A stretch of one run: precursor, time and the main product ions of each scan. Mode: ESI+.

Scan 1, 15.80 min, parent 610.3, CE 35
S over 30%: m/z 449.2,398.2,448.2,397.2,578.2
M 10 to 30%: m/z 195.1,366.3,437.2,365.2
W up to 10%: m/z 368.0,577.2,436.2,369.2,196.1,236.1,592.3,237.1,224.2,435.3,337.3,174.2,434.2

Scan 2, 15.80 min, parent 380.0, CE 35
S over 30%: m/z 311.9

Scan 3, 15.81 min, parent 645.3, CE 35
S over 30%: m/z 303.2,465.0,626.9
M 10 to 30%: m/z 285.2,267.1
W up to 10%: m/z 483.0,321.0,607.9,421.1,636.4,615.7,433.4,417.3,633.3,555.2,617.7

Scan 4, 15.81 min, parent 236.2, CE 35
S over 30%: m/z 86.3
M 10 to 30%: m/z 87.3

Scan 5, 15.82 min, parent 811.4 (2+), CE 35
S over 30%: m/z 736.9,680.4
M 10 to 30%: m/z 1165.5,722.9,788.3
W up to 10%: m/z 666.2,1222.5,1164.5,789.0,794.1,727.8,1066.5,1065.5,681.3,667.0,1166.7,1223.5,737.9,1221.4,439.2,802.0

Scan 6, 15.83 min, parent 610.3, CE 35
S over 30%: m/z 398.2,449.2,448.2,397.2,578.2
M 10 to 30%: m/z 195.2,436.3,437.3,366.3,369.2
W up to 10%: m/z 368.2,577.3,236.2,365.2,196.2,592.3,435.4,237.3,174.3,593.3,337.3,224.2

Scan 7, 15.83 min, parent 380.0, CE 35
S over 30%: m/z 311.9

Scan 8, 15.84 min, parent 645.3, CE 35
S over 30%: m/z 303.2,465.0,627.1,285.1
M 10 to 30%: m/z 267.1,626.4
W up to 10%: m/z 623.6,630.9,483.0,447.1,421.1,321.0,489.1,244.3,601.0

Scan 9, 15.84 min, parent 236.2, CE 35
S over 30%: m/z 86.3
M 10 to 30%: m/z 87.3

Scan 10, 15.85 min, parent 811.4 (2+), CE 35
S over 30%: m/z 736.9,680.6
M 10 to 30%: m/z 679.9,788.3,1165.5,722.8,666.2
W up to 10%: m/z 1222.6,1066.4,1164.5,737.9,666.9,789.1,793.2,794.0,1065.4,1221.7,723.5,1166.5,802.2,995.5,728.4

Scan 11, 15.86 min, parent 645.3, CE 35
S over 30%: m/z 303.2,626.8,465.1
M 10 to 30%: m/z 285.2,267.2,464.4
W up to 10%: m/z 483.0,620.3,321.0,530.4,636.9,421.2,629.9,563.9

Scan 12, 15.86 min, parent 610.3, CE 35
S over 30%: m/z 398.2,449.2,448.2,397.2,578.3
M 10 to 30%: m/z 366.2,195.1,436.2,365.3
W up to 10%: m/z 437.2,369.2,368.1,577.4,236.2,592.2,196.1,435.4,593.2,237.2,224.3,174.2,336.5

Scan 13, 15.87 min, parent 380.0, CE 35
S over 30%: m/z 311.9

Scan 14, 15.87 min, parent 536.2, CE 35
S over 30%: m/z 492.2,288.2,195.1,450.2,177.2,518.1
M 10 to 30%: m/z 339.2,356.7
W up to 10%: m/z 345.2,484.3,355.8,326.2,440.3,446.2,338.6,374.2,325.2,518.8,470.8,281.1,455.2,482.1

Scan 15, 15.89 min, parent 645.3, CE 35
S over 30%: m/z 303.2,465.0,627.0
M 10 to 30%: m/z 285.1,267.2,626.4
W up to 10%: m/z 601.3,482.5,583.3,592.9,483.2,495.3,628.4,421.3

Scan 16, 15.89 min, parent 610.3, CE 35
S over 30%: m/z 398.2,449.3,448.2,397.2,578.2
M 10 to 30%: m/z 195.2,437.3,366.3,369.3
W up to 10%: m/z 368.2,436.2,196.2,236.2,365.1,592.2,435.4,593.3,237.2,577.2,560.5,337.2,367.3

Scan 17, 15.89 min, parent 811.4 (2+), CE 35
S over 30%: m/z 736.8,680.2,737.6
M 10 to 30%: m/z 788.5,1165.6,722.9,680.9,1164.6
W up to 10%: m/z 1222.5,728.0,666.6,1066.4,1166.6,793.1,1065.6,793.9,665.8,1221.5,723.8,995.5,308.2,671.9

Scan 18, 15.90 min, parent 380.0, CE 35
S over 30%: m/z 311.9

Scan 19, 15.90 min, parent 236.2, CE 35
S over 30%: m/z 86.3
M 10 to 30%: m/z 87.3
W up to 10%: m/z 166.2

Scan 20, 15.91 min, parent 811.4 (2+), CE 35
S over 30%: m/z 736.8,680.2,737.5
M 10 to 30%: m/z 1165.5,788.3,680.9,666.1,722.8
W up to 10%: m/z 793.6,1222.5,1164.5,1066.5,1166.5,789.0,723.4,667.0,1065.5,728.3,1221.5,308.3,995.4,994.5

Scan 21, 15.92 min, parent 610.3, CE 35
S over 30%: m/z 449.2,398.3,448.2,397.2,578.3
M 10 to 30%: m/z 195.1,437.2,366.3
W up to 10%: m/z 369.3,436.2,236.2,196.2,365.2,577.4,368.2,592.3,237.2,349.2,593.3,435.4,354.2,381.4

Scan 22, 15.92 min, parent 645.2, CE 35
S over 30%: m/z 303.1,465.0,626.9
M 10 to 30%: m/z 285.2,267.4,594.4
W up to 10%: m/z 621.1,483.0,617.3,376.9,597.1,582.8,603.9,464.4,435.6,436.3,601.3,476.9,426.3,616.0,259.3,241.1

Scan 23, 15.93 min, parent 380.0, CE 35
S over 30%: m/z 311.9

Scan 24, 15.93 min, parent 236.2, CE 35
S over 30%: m/z 86.3
M 10 to 30%: m/z 87.3
W up to 10%: m/z 166.2

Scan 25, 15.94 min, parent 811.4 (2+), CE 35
S over 30%: m/z 736.7,680.2
M 10 to 30%: m/z 737.5,788.6,681.0,722.8,1165.5,1164.7
W up to 10%: m/z 666.2,794.0,1222.5,1066.5,1166.6,793.1,1065.4,671.7,723.4,995.4,727.7,1221.6,1223.7,728.5

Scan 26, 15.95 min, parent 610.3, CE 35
S over 30%: m/z 449.2,398.2,448.2,397.2,578.2
M 10 to 30%: m/z 195.1,366.2,436.2,437.2,577.4,365.2
W up to 10%: m/z 236.1,368.2,369.2,196.2,592.3,237.2,224.3,593.3,174.3,381.1,192.2

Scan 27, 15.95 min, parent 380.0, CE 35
S over 30%: m/z 311.9

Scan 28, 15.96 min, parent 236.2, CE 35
S over 30%: m/z 86.3
M 10 to 30%: m/z 87.2

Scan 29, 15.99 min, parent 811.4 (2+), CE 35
S over 30%: m/z 736.8,680.4
M 10 to 30%: m/z 737.5,788.5,1165.5,666.3,722.8
W up to 10%: m/z 1164.5,794.0,1222.5,728.0,1166.6,1066.5,995.5,1065.7,681.4,1221.6,723.4,994.5,308.3,793.3,1223.5

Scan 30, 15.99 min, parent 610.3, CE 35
S over 30%: m/z 398.2,449.2,448.2,397.2,578.2
M 10 to 30%: m/z 195.1,437.2,366.3,369.2
W up to 10%: m/z 365.2,436.2,236.1,368.2,196.2,577.3,435.3,592.3,593.3,224.3,434.1,237.1,174.3

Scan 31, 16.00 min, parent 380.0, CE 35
S over 30%: m/z 312.0

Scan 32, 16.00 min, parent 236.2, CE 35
S over 30%: m/z 86.3
W up to 10%: m/z 87.3

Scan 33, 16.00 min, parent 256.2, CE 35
S over 30%: m/z 239.0
W up to 10%: m/z 130.3,88.4,102.4,233.2,228.2,247.3,204.6

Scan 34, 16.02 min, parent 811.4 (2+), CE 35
S over 30%: m/z 736.7,680.2
M 10 to 30%: m/z 737.5,788.5,1165.5,680.9,723.0,793.6,666.6
W up to 10%: m/z 1222.5,1066.6,1164.5,665.8,728.4,1166.6,1065.5,802.2,727.7,308.2,722.3,794.5,1221.6

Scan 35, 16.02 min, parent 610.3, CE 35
S over 30%: m/z 449.2,398.2,448.2,397.3,578.2
M 10 to 30%: m/z 195.1,366.3,437.2
W up to 10%: m/z 365.2,236.2,368.3,436.3,577.3,196.2,369.2,237.2,435.5,593.4,224.2,592.2,434.2,174.2

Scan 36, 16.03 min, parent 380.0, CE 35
S over 30%: m/z 311.9

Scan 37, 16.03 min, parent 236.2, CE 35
S over 30%: m/z 86.3
M 10 to 30%: m/z 87.4

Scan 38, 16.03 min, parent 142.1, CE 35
S over 30%: m/z 121.7
M 10 to 30%: m/z 130.7
W up to 10%: m/z 114.3,124.3,98.2,125.3,133.0,130.0,97.5,60.4,100.5

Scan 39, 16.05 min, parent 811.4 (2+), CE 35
S over 30%: m/z 736.8,680.2,737.5
M 10 to 30%: m/z 788.4,666.2,680.9,1165.5,722.9
W up to 10%: m/z 1164.5,1066.5,1222.5,793.9,728.5,1166.6,793.1,666.9,727.8,1221.5,994.4,995.4,802.0,308.2

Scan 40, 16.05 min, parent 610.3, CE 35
S over 30%: m/z 449.2,398.2,448.2,397.2,578.3
M 10 to 30%: m/z 195.2,437.1,366.2
W up to 10%: m/z 236.2,436.2,365.2,369.2,368.2,196.2,577.2,593.3,237.3,174.2,405.3,435.3,354.3,434.4

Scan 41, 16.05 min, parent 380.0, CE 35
S over 30%: m/z 311.9

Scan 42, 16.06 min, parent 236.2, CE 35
S over 30%: m/z 86.3
M 10 to 30%: m/z 87.3

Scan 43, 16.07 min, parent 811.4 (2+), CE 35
S over 30%: m/z 736.9,680.6
M 10 to 30%: m/z 788.5,679.9,1165.5,722.8
W up to 10%: m/z 666.1,737.8,1066.5,793.8,1222.5,1164.5,1166.5,728.0,723.5,794.6,1065.5,995.5,793.2,666.9,1223.5,1221.6

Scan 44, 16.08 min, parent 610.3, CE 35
S over 30%: m/z 398.3,449.3,448.2,397.2,578.2
M 10 to 30%: m/z 195.1,366.2,436.3
W up to 10%: m/z 437.2,365.2,368.2,369.3,577.4,236.1,196.2,593.3,592.3,237.2,435.2,561.2,174.1,349.1

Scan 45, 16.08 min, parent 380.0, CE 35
S over 30%: m/z 312.0

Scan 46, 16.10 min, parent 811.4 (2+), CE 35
S over 30%: m/z 736.9,680.2
M 10 to 30%: m/z 1165.5,680.9,788.3,722.7,666.2
W up to 10%: m/z 1222.5,1164.5,793.5,1066.4,789.1,728.0,1166.6,666.9,737.9,1065.3,995.5,1221.6,723.6,794.4,308.2

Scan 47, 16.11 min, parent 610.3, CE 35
S over 30%: m/z 398.2,449.3,448.2,397.3,578.2
M 10 to 30%: m/z 195.1,366.2,437.2
W up to 10%: m/z 365.2,369.2,236.3,436.1,577.2,196.2,368.2,593.3,435.3,237.2,337.2,592.2,224.4,434.2

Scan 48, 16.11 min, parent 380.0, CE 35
S over 30%: m/z 311.9

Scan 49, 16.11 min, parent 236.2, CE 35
S over 30%: m/z 86.3
M 10 to 30%: m/z 87.3

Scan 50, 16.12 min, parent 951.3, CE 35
S over 30%: m/z 915.1,604.0
M 10 to 30%: m/z 910.3,449.3,919.2,402.2
W up to 10%: m/z 775.1,839.9,389.4

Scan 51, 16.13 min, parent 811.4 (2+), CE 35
S over 30%: m/z 736.7,680.4
M 10 to 30%: m/z 737.4,1165.5,666.2,789.0,722.8,788.3
W up to 10%: m/z 1066.4,793.6,1164.5,1166.6,1222.5,1065.5,723.4,667.0,728.0,995.4,308.2,1221.6,1223.5,681.5

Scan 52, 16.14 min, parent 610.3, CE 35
S over 30%: m/z 449.2,398.2,448.2,397.2,578.3
M 10 to 30%: m/z 195.2,436.4,437.3,366.2,369.3
W up to 10%: m/z 365.2,368.2,236.2,592.3,577.3,196.2,593.2,174.4,435.3,237.2,337.2,561.4

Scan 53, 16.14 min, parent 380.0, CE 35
S over 30%: m/z 311.9

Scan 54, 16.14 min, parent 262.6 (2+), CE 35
S over 30%: m/z 238.7,464.2
W up to 10%: m/z 229.9,395.3,253.9,216.2,465.3

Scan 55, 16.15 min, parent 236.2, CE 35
S over 30%: m/z 86.3
M 10 to 30%: m/z 87.3

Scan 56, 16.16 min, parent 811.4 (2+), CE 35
S over 30%: m/z 737.0,680.2
M 10 to 30%: m/z 788.5,1165.5,680.9
W up to 10%: m/z 722.7,666.1,1222.6,723.5,794.1,1164.5,1066.5,793.4,1166.5,1065.5,727.8,1221.7,801.9,728.4,995.5,666.8,1223.6

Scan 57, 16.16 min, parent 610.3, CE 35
S over 30%: m/z 449.2,448.2,398.2,397.2,578.3
M 10 to 30%: m/z 195.2,365.2,366.2,436.1,437.2,577.2
W up to 10%: m/z 368.1,369.2,236.2,196.2,592.3,192.1,434.1,337.3,593.2,435.2,237.2

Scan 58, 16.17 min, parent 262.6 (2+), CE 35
S over 30%: m/z 238.7,464.2
M 10 to 30%: m/z 229.8
W up to 10%: m/z 395.2,216.2,253.6,465.3,254.3

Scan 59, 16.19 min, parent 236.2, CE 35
S over 30%: m/z 86.3
M 10 to 30%: m/z 87.3

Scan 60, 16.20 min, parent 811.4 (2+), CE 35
S over 30%: m/z 736.7,680.2,737.4
M 10 to 30%: m/z 788.4,666.2,1165.5,723.0,681.0,1164.7
W up to 10%: m/z 1222.6,793.9,1066.4,1065.4,667.0,728.5,1221.6,1166.6,995.4,793.2,727.7,801.7,994.3

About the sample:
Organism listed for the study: Spinacia oleracea
Acquired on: LTQ-FT (Thermo Fisher Scientific)
Run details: tissue: leaf; organism: Spinacia oleracea; cultivar: Kurohaminstarland
Dataset: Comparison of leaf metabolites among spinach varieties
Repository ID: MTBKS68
